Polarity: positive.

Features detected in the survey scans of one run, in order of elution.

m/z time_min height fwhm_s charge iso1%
355.027 10.87 1.3e5 14 - -
324.059 10.87 1.3e5 23 - -
321.093 10.87 1.2e5 8 - -
203.066 10.87 9.9e4 63 - -
249.108 10.87 9.7e4 8 - -
142.948 10.87 9.0e4 17 - -
134.118 10.87 8.8e4 52 - -
345.043 10.87 4.6e4 33 - -
447.067 10.89 2.8e5 12 - -
270.148 10.89 2.8e5 50 - -
489.085 10.89 1.6e5 30 1 26
313.029 10.89 1.5e5 14 - -
389.130 10.89 1.4e5 14 - -
163.071 10.89 8.9e4 39 - -
478.062 10.89 5.5e4 14 - -
618.573 10.92 7.4e4 31 - -
462.067 10.92 4.8e4 20 - -
706.654 10.94 1.4e5 30 - -
710.035 10.97 1.6e5 9 1 38
725.925 10.97 1.3e5 15 1 30
988.313 10.97 7.8e4 46 - -
906.463 10.97 6.8e4 12 - -
747.907 10.97 5.3e4 8 - -
649.929 10.97 4.9e4 11 - -
830.590 10.99 4.0e5 24 - -
567.969 10.99 1.1e5 19 - -
291.047 10.99 8.5e4 15 - -
629.947 10.99 8.3e4 18 - -
706.002 10.99 6.1e4 12 - -
706.224 11.02 4.2e5 28 - -
618.198 11.02 3.6e5 27 - -
830.841 11.02 2.1e5 21 - -
705.795 11.02 1.3e5 24 - -
97.991 11.02 4.4e4 21 - -
383.115 11.04 2.3e5 15 1 17
830.340 11.04 2.3e5 15 3 208
360.140 11.04 4.4e4 21 - -
627.948 11.07 4.3e5 21 1 23
342.103 11.07 3.7e5 13 1 11
191.066 11.07 2.8e5 24 - -
463.112 11.07 2.3e5 22 1 20
546.999 11.07 2.2e5 18 1 27
261.071 11.07 1.7e5 12 - -
380.111 11.07 1.7e5 13 - -
601.952 11.07 9.9e4 15 - -
831.091 11.07 9.7e4 13 - -
382.097 11.07 8.3e4 15 - -
413.103 11.07 8.2e4 23 - -
560.925 11.07 7.4e4 18 - -
545.960 11.07 6.1e4 33 - -
227.054 11.07 5.7e4 13 - -
259.044 11.07 5.4e4 12 - -
180.045 11.07 4.4e4 16 - -
617.947 11.09 5.0e5 22 - -
618.072 11.09 4.3e5 27 - -
214.091 11.09 3.9e5 46 - -
617.822 11.09 3.9e5 21 2 80
706.368 11.09 3.4e5 28 - -
525.030 11.09 2.2e5 16 - -
905.825 11.09 1.9e5 36 - -
766.621 11.09 1.9e5 22 - -
589.009 11.09 1.8e5 18 1 39
484.129 11.09 1.7e5 27 1 21
706.511 11.09 1.6e5 30 - -
194.085 11.09 1.4e5 84 - -
830.257 11.09 1.4e5 36 - -
823.427 11.09 1.4e5 19 3 106
165.051 11.09 1.3e5 16 - -
205.082 11.09 1.2e5 21 - -
137.059 11.09 7.1e4 24 - -
274.055 11.09 6.6e4 12 - -
346.124 11.09 6.3e4 13 - -
249.060 11.09 6.2e4 12 - -
766.389 11.09 6.1e4 13 - -
410.122 11.09 6.0e4 18 - -
760.977 11.09 5.8e4 18 - -
200.055 11.09 5.7e4 13 - -
212.105 11.09 5.6e4 15 - -
305.050 11.09 5.4e4 18 - -
312.092 11.09 4.3e4 10 - -
278.087 11.12 5.0e5 6 - -
348.070 11.12 4.1e5 18 1 11
706.081 11.12 4.1e5 30 - -
333.045 11.12 3.5e5 18 - -
192.050 11.12 3.2e5 15 - -
705.938 11.12 3.0e5 30 - -
324.092 11.12 2.2e5 6 - -
289.055 11.12 1.9e5 4 - -
288.071 11.12 1.8e5 10 - -
225.072 11.12 1.7e5 16 - -
190.035 11.12 1.6e5 16 - -
260.076 11.12 1.3e5 6 - -
618.448 11.12 1.3e5 28 - -
232.081 11.12 1.2e5 15 - -
712.076 11.12 1.1e5 4 - -
322.077 11.12 1.0e5 13 - -
551.953 11.12 1.0e5 27 - -
332.061 11.12 9.8e4 13 - -
81.998 11.12 9.5e4 15 - -
206.066 11.12 8.7e4 19 - -
619.946 11.12 8.1e4 19 - -
247.093 11.12 6.2e4 42 - -
319.077 11.12 5.1e4 26 - -
276.071 11.12 4.8e4 25 - -
128.034 11.12 4.7e4 16 - -
830.424 11.14 3.7e5 33 - -
208.045 11.14 1.7e5 16 - -
905.735 11.14 1.6e5 16 - -
200.040 11.14 1.5e5 16 - -
753.970 11.14 1.1e5 16 - -
173.056 11.14 9.2e4 21 - -
294.082 11.14 8.2e4 21 - -
97.027 11.14 6.2e4 24 - -
454.997 11.14 5.8e4 13 - -
452.103 11.14 5.2e4 19 - -
313.051 11.14 5.1e4 16 - -
563.922 11.14 4.9e4 21 - -
463.097 11.14 4.7e4 9 - -
216.018 11.14 4.7e4 16 - -
320.097 11.14 4.6e4 18 - -
246.985 11.17 4.4e5 15 - -
174.040 11.17 2.5e5 21 - -
759.974 11.17 1.8e5 21 - -
617.696 11.17 1.5e5 28 1 37
708.366 11.17 1.1e5 25 - -
708.510 11.17 1.1e5 25 - -
281.099 11.17 9.0e4 68 - -
823.259 11.17 7.7e4 16 3 191
97.029 11.17 7.7e4 22 - -
912.003 11.17 7.2e4 13 - -
767.006 11.17 6.5e4 22 - -
439.020 11.17 6.3e4 15 - -
831.671 11.17 6.3e4 13 - -
437.092 11.17 4.9e4 19 - -
146.045 11.17 4.9e4 19 - -
336.056 11.17 4.8e4 12 - -
213.094 11.17 4.5e4 63 - -
239.139 11.19 2.9e5 126 1 16
905.916 11.19 2.0e5 25 - -
207.061 11.19 1.7e5 13 - -
340.087 11.19 1.7e5 16 - -
831.840 11.19 1.5e5 21 - -
172.116 11.19 1.1e5 103 - -
768.006 11.19 9.6e4 10 - -
426.090 11.19 9.5e4 10 - -
241.067 11.19 9.2e4 21 - -
144.029 11.19 8.9e4 24 - -
988.112 11.19 8.4e4 36 - -
567.062 11.19 8.4e4 16 - -
349.087 11.19 7.6e4 16 - -
767.085 11.19 7.0e4 18 - -
783.472 11.19 6.5e4 9 - -
256.263 11.19 5.9e4 34 - -
741.037 11.19 5.7e4 16 - -
351.103 11.19 5.4e4 10 - -
215.066 11.19 5.1e4 16 - -
830.507 11.21 4.1e5 36 - -
481.123 11.21 2.4e5 15 1 22
441.067 11.21 2.1e5 13 - -
369.100 11.21 2.0e5 12 - -
176.038 11.21 2.0e5 12 - -
766.774 11.21 1.7e5 16 - -
261.060 11.21 1.4e5 13 - -
191.019 11.21 1.2e5 12 - -
266.088 11.21 1.2e5 51 - -
289.114 11.21 8.6e4 24 - -
988.513 11.21 8.2e4 34 - -
351.066 11.21 7.7e4 15 - -
356.058 11.21 7.4e4 16 - -
274.014 11.21 7.4e4 13 - -
279.071 11.21 6.6e4 21 - -
969.972 11.21 5.2e4 12 - -
272.037 11.21 5.0e4 10 - -
830.757 11.24 3.0e5 34 1 41
766.852 11.24 1.8e5 30 - -
906.099 11.24 1.4e5 36 - -
620.072 11.24 1.3e5 16 - -
766.468 11.24 1.2e5 19 - -
296.097 11.24 8.4e4 19 - -
249.071 11.24 8.2e4 12 - -
333.093 11.24 5.6e4 9 - -
366.096 11.26 2.6e5 15 - -
766.698 11.26 1.9e5 15 - -
589.044 11.26 1.5e5 15 - -
831.008 11.26 1.5e5 22 - -
708.653 11.26 7.2e4 16 - -
152.057 11.26 6.6e4 19 - -
195.977 11.26 4.8e4 12 - -
826.260 11.26 4.7e4 15 - -
303.047 11.29 4.6e5 19 1 10
458.023 11.29 1.1e5 30 - -
321.058 11.29 1.0e5 16 - -
476.033 11.29 9.8e4 24 - -
433.331 11.29 7.9e4 510 - -
708.796 11.29 5.6e4 18 - -
163.075 11.29 5.5e4 36 - -
181.090 11.29 5.1e4 27 - -
383.217 11.29 4.6e4 30 - -
364.065 11.31 3.1e5 16 - -
906.007 11.31 2.3e5 10 - -
382.078 11.31 1.8e5 22 - -
176.988 11.31 1.3e5 18 - -
831.924 11.31 1.2e5 25 - -
343.040 11.31 1.0e5 16 - -
134.004 11.31 1.0e5 18 - -
619.821 11.31 8.2e4 28 - -
512.122 11.31 6.2e4 15 - -
906.462 11.31 6.2e4 19 - -
426.991 11.31 6.0e4 18 - -
987.910 11.31 5.8e4 6 - -
111.055 11.31 5.5e4 138 - -
745.992 11.31 5.4e4 21 - -
554.010 11.31 4.6e4 18 - -
529.987 11.34 3.3e5 22 - -
200.067 11.34 2.2e5 18 - -
134.038 11.34 1.2e5 16 - -
906.372 11.34 1.1e5 25 - -
727.997 11.34 1.1e5 16 - -
70.028 11.34 1.1e5 12 - -
803.991 11.34 1.0e5 15 - -
333.057 11.34 5.4e4 19 - -
87.055 11.34 5.0e4 25 - -
134.035 11.34 4.6e4 12 - -
178.048 11.36 3.3e5 16 - -
621.192 11.36 1.7e5 21 2 84
882.058 11.36 1.7e5 12 1 43
828.922 11.36 1.3e5 9 - -
292.118 11.36 1.1e5 16 - -
708.223 11.36 1.1e5 10 - -
905.643 11.36 9.0e4 24 - -
994.307 11.36 8.9e4 33 - -
222.108 11.36 8.8e4 19 - -
620.197 11.36 8.8e4 25 - -
319.113 11.36 7.4e4 24 - -
261.037 11.36 6.7e4 15 - -
538.084 11.36 5.8e4 15 - -
381.082 11.36 4.6e4 16 - -
157.061 11.39 1.7e5 19 - -
708.078 11.39 6.6e4 24 - -
649.176 11.39 5.9e4 16 - -
996.408 11.39 5.6e4 25 - -
581.052 11.39 5.3e4 10 - -
431.102 11.41 4.9e5 15 1 11
744.082 11.41 3.1e5 15 1 34
240.059 11.41 1.8e5 19 - -
375.063 11.41 1.7e5 15 - -
175.072 11.41 1.6e5 16 - -
710.792 11.41 1.1e5 16 - -
70.029 11.41 1.0e5 12 - -
363.123 11.41 6.8e4 12 - -
831.672 11.41 5.7e4 21 3 165
156.027 11.44 3.4e5 21 - -
434.105 11.44 2.6e5 15 - -
177.057 11.44 2.3e5 18 - -
484.276 11.44 1.7e5 15 - -
177.061 11.44 1.4e5 16 - -
906.190 11.44 1.1e5 15 - -
134.085 11.44 1.1e5 19 - -
397.057 11.44 9.6e4 10 - -
134.052 11.44 9.5e4 16 - -
462.978 11.44 9.0e4 22 - -
832.175 11.44 8.8e4 19 - -
200.030 11.44 8.2e4 15 - -
551.106 11.44 8.0e4 13 - -
996.507 11.44 7.1e4 36 - -
228.123 11.44 5.9e4 67 - -
217.004 11.44 5.9e4 24 - -
537.166 11.44 5.4e4 62 - -
160.037 11.44 5.2e4 13 - -
567.084 11.44 4.7e4 9 - -
709.647 11.46 4.3e5 22 1 40
203.150 11.46 1.1e5 16 - -
221.014 11.46 9.6e4 19 - -
473.040 11.46 7.2e4 15 - -
392.969 11.46 5.3e4 28 - -
407.041 11.46 5.3e4 21 - -
827.921 11.49 4.7e5 27 3 134
362.119 11.49 3.8e5 15 - -
375.114 11.49 2.6e5 16 1 21
226.180 11.49 1.4e5 508 - -
290.145 11.49 1.0e5 18 - -
199.042 11.49 6.0e4 19 - -
262.139 11.49 5.7e4 13 - -
255.028 11.49 4.7e4 12 - -
993.506 11.51 3.0e5 30 - -
827.754 11.51 2.6e5 22 1 82
470.080 11.51 2.5e5 15 1 18
830.924 11.51 2.0e5 7 - -
397.045 11.51 6.5e4 15 - -
213.160 11.51 5.7e4 502 - -
158.045 11.51 5.7e4 18 - -
78.897 11.51 5.3e4 17 - -
621.944 11.51 5.1e4 16 - -
313.175 11.51 4.4e4 32 - -
993.706 11.53 2.6e5 24 - -
404.025 11.53 2.2e5 15 - -
993.906 11.53 2.2e5 24 - -
993.305 11.53 2.1e5 27 - -
994.107 11.53 1.7e5 25 - -
429.036 11.53 1.7e5 21 - -
84.044 11.53 1.5e5 16 - -
287.087 11.53 1.1e5 12 - -
126.055 11.53 5.8e4 84 - -
426.007 11.53 5.8e4 12 - -
503.124 11.53 5.4e4 12 - -
414.951 11.53 5.1e4 28 - -
828.423 11.56 4.8e5 28 - -
710.363 11.56 4.7e5 28 - -
621.443 11.56 2.4e5 34 - -
621.568 11.56 2.2e5 31 - -
363.150 11.56 1.5e5 15 - -
350.155 11.56 1.1e5 13 - -
335.057 11.56 1.1e5 22 - -
365.068 11.56 9.9e4 21 - -
621.067 11.56 8.5e4 22 - -
360.113 11.56 8.1e4 19 - -
623.568 11.56 5.1e4 35 - -
177.087 11.56 5.0e4 23 - -
307.066 11.56 4.8e4 18 - -
710.506 11.58 3.0e5 28 - -
343.053 11.58 3.0e5 15 1 13
621.317 11.58 2.5e5 27 - -
631.170 11.58 1.1e5 10 - -
996.706 11.58 8.1e4 24 - -
831.589 11.58 7.2e4 15 - -
447.018 11.63 5.1e5 24 1 15
469.000 11.63 9.9e4 30 - -
355.027 11.63 6.8e4 23 - -
996.905 11.63 6.2e4 24 - -
829.090 11.63 5.3e4 13 - -
190.035 11.63 5.1e4 21 - -
367.036 11.63 4.8e4 27 - -
407.054 11.63 4.6e4 18 - -
710.934 11.63 4.5e4 17 - -
461.996 11.63 4.5e4 15 - -
232.043 11.63 4.4e4 18 - -
232.014 11.66 1.4e5 18 - -
330.029 11.66 1.4e5 24 - -
993.105 11.66 8.8e4 24 - -
263.087 11.66 7.9e4 18 - -
225.072 11.66 6.9e4 20 - -
712.791 11.66 6.8e4 18 - -
408.107 11.66 5.9e4 21 - -
712.218 11.68 2.1e5 33 - -
830.922 11.68 1.5e5 21 - -
712.505 11.68 1.4e5 29 - -
394.091 11.68 1.2e5 20 - -
446.022 11.68 1.1e5 27 - -
766.542 11.68 6.6e4 14 - -
208.045 11.68 5.1e4 24 - -
831.840 11.68 5.0e4 11 - -
252.993 11.71 4.2e5 24 1 8
462.992 11.71 2.1e5 15 1 17
831.089 11.71 1.1e5 30 - -
711.932 11.71 1.1e5 30 1 39
196.982 11.71 7.7e4 23 - -
621.819 11.71 6.7e4 27 - -
623.192 11.71 6.1e4 26 - -
336.077 11.71 5.6e4 21 - -
241.067 11.71 5.2e4 35 - -
246.985 11.74 5.0e5 18 1 7
712.362 11.74 2.3e5 35 - -
482.997 11.74 1.4e5 20 - -
291.082 11.74 5.2e4 14 - -
766.930 11.74 5.1e4 21 - -
388.087 11.74 5.0e4 20 - -
412.962 11.74 4.8e4 18 - -
233.015 11.74 4.4e4 17 - -
308.106 11.74 4.3e4 23 - -
181.008 11.76 4.6e5 24 - -
290.098 11.76 3.1e5 17 1 12
338.071 11.76 2.3e5 18 1 17
362.062 11.76 1.8e5 12 - -
343.084 11.76 1.4e5 12 - -
311.112 11.76 1.3e5 17 - -
249.072 11.76 1.1e5 24 - -
351.066 11.76 7.6e4 12 - -
268.967 11.76 7.4e4 26 - -
395.085 11.76 6.2e4 12 - -
831.256 11.76 6.1e4 32 - -
408.006 11.76 5.4e4 23 - -
313.064 11.76 5.1e4 14 - -
322.070 11.76 4.8e4 11 - -
215.066 11.76 4.3e4 20 - -
295.051 11.79 7.8e4 21 - -
164.060 11.79 5.2e4 14 - -
334.984 11.79 5.1e4 26 - -
234.077 11.84 2.0e5 33 - -
712.075 11.84 1.9e5 33 1 10
344.108 11.84 9.1e4 18 - -
623.442 11.84 8.5e4 24 - -
238.038 11.86 2.4e5 12 - -
308.109 11.86 4.6e4 30 - -
333.045 11.89 5.2e5 6 - -
132.066 11.89 4.1e5 6 - -
84.044 11.89 2.8e5 18 - -
171.077 11.89 2.3e5 6 - -
259.092 11.89 1.7e5 6 - -
203.066 11.89 1.3e5 9 - -
410.073 11.89 1.3e5 6 - -
